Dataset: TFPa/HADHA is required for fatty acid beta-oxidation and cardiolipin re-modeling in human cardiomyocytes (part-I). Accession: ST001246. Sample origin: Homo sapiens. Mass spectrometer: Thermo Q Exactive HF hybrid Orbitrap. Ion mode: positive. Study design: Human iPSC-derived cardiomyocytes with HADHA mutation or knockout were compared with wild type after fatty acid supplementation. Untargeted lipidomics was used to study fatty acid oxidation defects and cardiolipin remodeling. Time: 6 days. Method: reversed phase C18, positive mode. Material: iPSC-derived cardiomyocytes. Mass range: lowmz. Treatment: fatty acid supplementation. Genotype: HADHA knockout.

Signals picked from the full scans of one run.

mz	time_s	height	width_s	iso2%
681.5022	89	7.3e5	2	-
659.5203	89	6.3e5	2	-
173.1172	89	4.0e5	2	-
330.2637	89	3.9e5	2	-
210.1099	89	3.5e5	2	-
389.3367	89	3.5e5	2	-
230.1750	89	3.5e5	2	-
306.2401	89	3.2e5	2	-
165.1125	89	3.2e5	2	-
200.1643	89	2.9e5	2	-
137.0960	89	2.4e5	2	-
373.3058	89	2.2e5	1	-
389.3116	89	4.3e5	3	-
361.3062	89	3.2e5	2	-
388.3170	89	2.6e5	3	-
466.3501	90	7.3e5	2	-
474.3576	90	3.9e5	4	-
412.3418	90	5.4e5	3	-
280.2635	91	2.7e5	5	-
360.2532	92	5.4e5	2	-
480.3088	92	3.4e5	3	-
339.3005	92	2.9e5	2	-
590.4261	92	2.2e5	3	-
634.4523	92	2.0e5	3	-
294.2426	92	6.1e5	5	-
214.0799	92	5.4e5	5	-
480.3447	92	4.3e5	3	-
278.2477	92	3.1e5	4	-
304.2483	92	2.6e5	2	-
532.3370	92	2.3e5	3	-
214.1012	92	6.5e5	9	-
259.1473	92	3.6e5	5	-
214.0738	93	2.3e5	5	-
256.2997	94	2.1e6	2	-
412.3419	94	6.2e5	3	-
330.2427	94	5.4e5	2	-
494.3839	94	3.5e5	2	-
389.3112	95	2.7e5	3	-
270.3152	95	2.2e5	2	-
194.1149	95	2.2e6	3	-
417.3685	95	2.1e6	3	-
374.3007	95	1.5e6	3	-
153.0909	95	1.2e6	3	-
431.3836	95	7.5e5	2	-
347.2905	95	6.8e5	2	-
681.5023	95	5.0e5	2	-
403.3529	95	4.1e5	3	-
173.1171	95	3.7e5	2	-
152.1068	95	3.4e5	3	-
165.1125	95	3.4e5	3	-
137.0959	95	3.1e5	2	-
210.1099	95	2.8e5	2	-
189.1120	95	2.0e5	3	-
155.1065	96	1.7e6	3	-
438.2971	96	1.6e6	3	-
142.1226	96	1.5e6	2	-
368.2193	96	7.4e5	2	-
135.0803	96	7.3e5	2	-
482.3591	96	5.8e5	3	-
125.0960	96	4.8e5	2	-
306.2398	96	4.3e5	2	-
171.1015	96	4.0e5	2	-
304.2997	96	3.5e5	2	-
312.2528	96	3.0e5	2	-
460.2789	96	2.9e5	2	-
448.3393	97	9.6e5	3	-
427.3326	97	7.2e5	3	-
476.3728	98	1.0e6	3	-
538.3502	98	2.6e5	2	-
254.2478	99	3.0e5	2	-
438.3574	99	5.9e5	3	-
326.3781	100	2.6e5	2	-
414.3575	101	7.6e5	3	-
590.2956	101	5.7e5	3	29
127.5862	101	5.6e5	3	-
127.5893	101	3.5e5	3	-
600.3246	101	2.6e5	3	-
468.3683	102	5.0e5	3	-
258.0975	102	2.1e5	49	-
331.2168	102	2.5e5	3	-
357.3472	102	2.2e5	4	-
280.2634	103	4.4e5	7	-
346.2395	103	2.7e5	4	-
395.3996	103	1.9e6	3	4
242.1205	103	2.0e5	49	-
464.3136	105	5.7e5	4	-
508.3765	105	2.2e5	3	-
414.3576	107	1.4e6	3	-
194.1177	108	4.3e5	49	-
131.1627	109	5.5e5	2	-
135.0837	111	1.9e5	6	-
124.0870	111	4.0e5	9	-
367.3680	112	2.4e5	4	-
245.2264	112	1.7e6	3	-
297.2900	112	1.2e6	3	-
184.1697	112	4.2e5	3	-
224.2007	112	4.1e5	4	-
170.1540	112	3.3e5	3	-
156.1383	112	3.1e5	3	-
142.1227	112	2.4e5	4	-
432.2029	112	2.0e5	2	-
340.2956	112	1.9e5	4	-
324.3009	113	5.8e5	4	-
129.1022	113	4.9e5	84	-
364.2159	113	4.4e5	3	-
210.1851	113	3.4e5	3	-
581.5013	113	2.1e5	4	-
164.9205	113	2.1e5	24	-
381.3840	113	1.9e5	4	-
318.2193	113	5.5e5	4	-
142.9481	113	1.9e5	48	-
524.3710	114	5.9e5	3	-
421.4152	114	3.9e5	3	-
401.2662	116	1.3e6	3	-
135.0838	116	2.1e5	16	-
144.1747	116	1.9e5	22	-
163.1328	117	2.7e6	3	-
214.1016	117	6.5e5	20	-
282.2701	119	2.6e5	3	-
559.5197	119	2.5e5	2	-
263.2368	119	8.5e5	3	-
377.2658	119	3.8e5	3	-
478.3888	120	3.5e5	3	-
401.2661	121	4.0e5	3	-
268.2636	121	2.1e5	3	-
360.3623	123	3.3e5	3	-
300.2895	123	2.9e5	3	-
403.3528	123	2.5e5	3	-
163.1328	124	2.7e6	11	-
546.3530	124	6.5e5	3	-
282.2790	125	1.9e5	3	-
377.2659	126	2.5e5	3	-
358.3680	126	2.5e5	3	-
478.3890	127	8.2e5	3	-
504.3058	128	2.8e5	3	-
482.3241	128	1.0e6	3	-
187.0615	128	4.6e5	107	-
124.0870	131	3.9e5	33	-
450.3551	131	2.6e5	3	-
187.0575	131	2.9e5	33	-
314.3416	131	2.1e5	3	-
132.1382	131	2.0e5	36	-
135.0838	132	2.3e5	15	-
380.2791	132	2.9e5	29	-
403.3526	132	2.9e5	3	-
526.4314	133	2.7e5	3	-
200.1644	133	2.1e5	3	-
482.4051	134	4.8e5	4	-
163.1328	135	2.6e6	4	-
472.3996	135	9.9e5	3	-
438.3788	135	8.6e5	3	10
301.3212	135	4.1e5	4	-
226.9512	135	2.0e5	44	-
410.2623	135	1.1e6	3	-
394.3526	135	9.0e5	3	-
297.2899	135	8.6e5	3	-
387.2793	135	8.5e5	3	-
350.3264	135	6.4e5	3	-
533.5018	135	4.0e5	2	-
435.3943	135	2.8e5	3	-
316.2959	135	2.0e5	4	-
504.4044	136	2.2e5	2	-
333.2997	136	2.1e5	3	-
289.2737	136	1.9e5	3	-
144.1747	136	2.0e5	28	-
403.2821	136	2.0e5	3	-
164.9299	137	2.5e5	44	-
478.3891	137	2.5e5	4	-
325.2203	138	8.1e5	49	-
216.9227	139	2.8e5	44	-
424.2633	139	1.1e6	3	-
452.2947	139	4.3e5	3	-
288.9217	139	2.1e5	55	-
317.1148	139	1.9e5	9	-
286.2291	142	9.3e5	3	-
269.2263	142	6.9e5	3	-
366.2638	142	5.8e5	47	-
200.0737	142	3.1e5	56	-
430.3894	142	2.4e5	3	-
141.0004	143	2.2e6	8	-
214.1015	143	8.5e5	13	-
196.1802	143	1.9e5	21	-
498.4153	143	2.5e5	3	-
353.2660	143	3.5e5	3	-
135.0837	143	2.1e5	8	-
131.1627	144	7.2e5	2	-
488.3102	146	4.1e5	3	-
466.3289	146	1.8e6	3	-
326.3163	146	8.2e5	4	-
288.2869	146	5.5e5	4	-
585.5328	147	2.4e6	4	-
240.2318	147	4.5e5	3	-
140.8849	147	2.5e6	3	-
247.2419	147	1.8e6	3	-
283.2636	147	1.0e6	3	-
141.1357	147	9.4e5	3	-
495.3612	147	5.3e5	4	-
647.5029	147	5.1e5	4	-
728.6180	147	4.9e5	3	-
918.7446	147	4.1e5	2	-
